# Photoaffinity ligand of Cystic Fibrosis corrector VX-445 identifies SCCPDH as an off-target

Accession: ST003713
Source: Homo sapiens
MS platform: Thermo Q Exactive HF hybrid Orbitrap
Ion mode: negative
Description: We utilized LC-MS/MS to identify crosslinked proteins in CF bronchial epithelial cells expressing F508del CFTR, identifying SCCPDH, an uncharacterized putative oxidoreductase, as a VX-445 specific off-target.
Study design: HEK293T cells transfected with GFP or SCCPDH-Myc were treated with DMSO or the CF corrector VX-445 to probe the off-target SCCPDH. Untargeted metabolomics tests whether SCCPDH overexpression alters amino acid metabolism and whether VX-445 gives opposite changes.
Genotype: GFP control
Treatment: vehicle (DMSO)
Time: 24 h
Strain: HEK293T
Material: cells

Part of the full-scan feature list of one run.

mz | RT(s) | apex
89.024 | 242 | 3.1e6
89.024 | 243 | 2.8e6
89.024 | 247 | 1.8e6
89.024 | 251 | 1.1e6
89.024 | 253 | 1.0e6
543.131 | 254 | 3.8e5
89.024 | 255 | 1.0e6
160.841 | 256 | 6.9e5
164.835 | 256 | 3.7e5
162.838 | 258 | 3.9e6
164.835 | 258 | 1.1e6
160.841 | 258 | 3.9e6
201.801 | 258 | 8.1e5
158.846 | 258 | 2.6e5
193.815 | 259 | 4.0e5
207.836 | 259 | 3.6e5
205.839 | 259 | 3.6e5
125.872 | 259 | 2.7e5
92.928 | 259 | 4.6e5
94.925 | 259 | 3.4e5
271.062 | 259 | 5.1e6
307.038 | 260 | 2.1e6
89.024 | 260 | 7.6e5
146.045 | 260 | 4.4e5
158.846 | 260 | 3.4e5
255.822 | 260 | 1.8e6
201.802 | 260 | 7.4e5
92.928 | 260 | 4.7e5
94.925 | 260 | 3.4e5
158.846 | 261 | 4.7e5
132.867 | 261 | 3.1e5
164.835 | 261 | 2.1e6
160.841 | 261 | 7.8e6
255.822 | 261 | 2.0e6
307.112 | 262 | 7.3e5
158.846 | 262 | 4.7e5
146.045 | 262 | 1.4e6
190.071 | 263 | 5.5e6
146.045 | 263 | 1.4e6
161.842 | 263 | 3.5e5
162.838 | 263 | 7.4e6
255.822 | 263 | 1.9e6
96.969 | 264 | 2.7e5
146.045 | 264 | 1.3e6
162.839 | 265 | 6.6e6
160.841 | 266 | 7.3e6
89.024 | 266 | 8.1e5
162.839 | 267 | 6.2e6
164.835 | 268 | 2.0e6
162.839 | 269 | 6.4e6
92.928 | 269 | 4.9e5
96.970 | 270 | 3.4e5
162.839 | 270 | 6.5e6
164.838 | 270 | 9.9e5
94.925 | 270 | 4.3e5
132.867 | 270 | 3.3e5
197.807 | 271 | 8.3e6
195.810 | 271 | 7.0e6
257.819 | 271 | 2.3e6
255.822 | 271 | 2.1e6
201.801 | 271 | 8.9e5
89.024 | 271 | 8.1e5
259.816 | 271 | 7.7e5
158.846 | 271 | 4.3e5
166.836 | 271 | 3.0e5
96.969 | 271 | 3.4e5
164.839 | 271 | 9.4e5
166.834 | 271 | 3.6e5
92.928 | 272 | 7.1e5
94.925 | 272 | 4.8e5
205.839 | 272 | 3.7e5
207.836 | 272 | 3.6e5
160.841 | 273 | 3.7e6
92.928 | 273 | 5.9e5
199.804 | 273 | 4.0e6
193.815 | 273 | 3.9e5
89.024 | 275 | 8.6e5
112.985 | 281 | 3.2e5
188.056 | 281 | 1.9e6
115.003 | 282 | 2.6e5
172.121 | 286 | 2.1e6
173.124 | 288 | 3.7e5
203.082 | 288 | 3.2e5
206.101 | 289 | 1.4e6
172.121 | 290 | 5.2e6
164.071 | 290 | 1.5e6
147.029 | 291 | 6.8e5
112.985 | 291 | 4.2e5
231.931 | 291 | 3.5e5
171.115 | 291 | 3.7e5
172.121 | 291 | 5.4e6
89.024 | 292 | 8.1e5
240.109 | 293 | 2.6e5
175.043 | 298 | 6.1e5
218.067 | 298 | 5.5e5
130.050 | 298 | 5.0e5
130.086 | 298 | 4.0e5
130.050 | 300 | 7.1e5
174.040 | 300 | 1.3e7
371.071 | 300 | 2.9e5
88.040 | 301 | 3.3e5
88.040 | 302 | 3.0e5
89.024 | 303 | 6.5e5
128.034 | 305 | 9.4e5
89.024 | 305 | 6.4e5
128.034 | 306 | 3.3e6
128.035 | 308 | 4.0e6
279.060 | 308 | 2.9e5
89.024 | 314 | 6.8e5
215.032 | 315 | 2.6e5
130.086 | 315 | 6.0e5
146.045 | 315 | 1.1e6
112.985 | 315 | 4.8e5
89.024 | 316 | 6.3e5
146.045 | 317 | 1.8e6
128.959 | 318 | 7.8e5
89.024 | 319 | 5.3e5
128.959 | 319 | 2.6e6
128.959 | 320 | 4.8e6
130.957 | 321 | 7.0e5
128.959 | 322 | 1.7e7
129.962 | 323 | 4.0e5
800.652 | 324 | 5.3e5
802.650 | 324 | 3.6e5
886.612 | 324 | 3.3e5
296.882 | 324 | 2.9e6
380.843 | 324 | 2.6e6
212.920 | 324 | 1.1e6
716.690 | 324 | 5.8e5
128.959 | 324 | 1.9e7
130.957 | 324 | 1.5e6
464.805 | 325 | 1.7e6
548.766 | 325 | 1.3e6
632.728 | 325 | 7.7e5
884.614 | 325 | 3.7e5
128.959 | 326 | 1.4e7
89.024 | 327 | 5.3e5
128.959 | 327 | 1.1e7
148.043 | 330 | 2.9e5
89.024 | 332 | 5.3e5
89.024 | 336 | 6.4e5
152.119 | 338 | 8.0e5
215.159 | 338 | 2.4e6
231.062 | 338 | 9.0e5
303.083 | 338 | 9.1e5
261.073 | 338 | 7.3e5
320.062 | 340 | 8.8e5
112.985 | 343 | 5.5e5
112.985 | 345 | 5.6e5
112.985 | 349 | 5.3e5
89.024 | 349 | 6.3e5
112.985 | 350 | 5.2e5
89.024 | 352 | 5.9e5
89.024 | 353 | 6.1e5
180.066 | 353 | 4.2e5
89.024 | 354 | 6.0e5
180.066 | 356 | 8.5e5
383.122 | 356 | 2.8e5
248.054 | 357 | 3.3e5
112.985 | 359 | 3.1e6
112.985 | 360 | 4.8e6
248.960 | 360 | 5.6e5
112.985 | 362 | 9.8e6
89.024 | 362 | 4.8e5
112.985 | 364 | 1.4e7
113.988 | 365 | 4.1e5
180.972 | 365 | 1.4e6
112.985 | 366 | 1.9e7
124.006 | 366 | 1.0e6
113.988 | 366 | 4.4e5
724.874 | 367 | 6.1e5
384.935 | 367 | 1.9e6
112.985 | 367 | 2.1e7
248.960 | 367 | 2.7e6
180.972 | 367 | 1.9e6
452.923 | 367 | 1.6e6
588.898 | 367 | 8.3e5
826.855 | 367 | 2.6e5
656.886 | 367 | 6.3e5
316.948 | 368 | 2.7e6
860.849 | 368 | 3.1e5
124.006 | 368 | 1.1e6
520.910 | 368 | 1.1e6
758.868 | 368 | 3.0e5
792.861 | 368 | 4.0e5
89.024 | 369 | 4.4e5
112.985 | 370 | 1.7e7
113.988 | 371 | 3.3e5
124.006 | 371 | 1.4e6
227.077 | 375 | 3.5e5
181.071 | 376 | 3.0e6
89.024 | 376 | 5.8e5
112.985 | 379 | 8.0e5
112.985 | 382 | 6.4e5
89.024 | 382 | 5.2e5
112.985 | 383 | 6.5e5
112.985 | 384 | 5.9e5
89.024 | 388 | 5.2e5
179.055 | 390 | 3.4e5
112.985 | 390 | 6.6e5
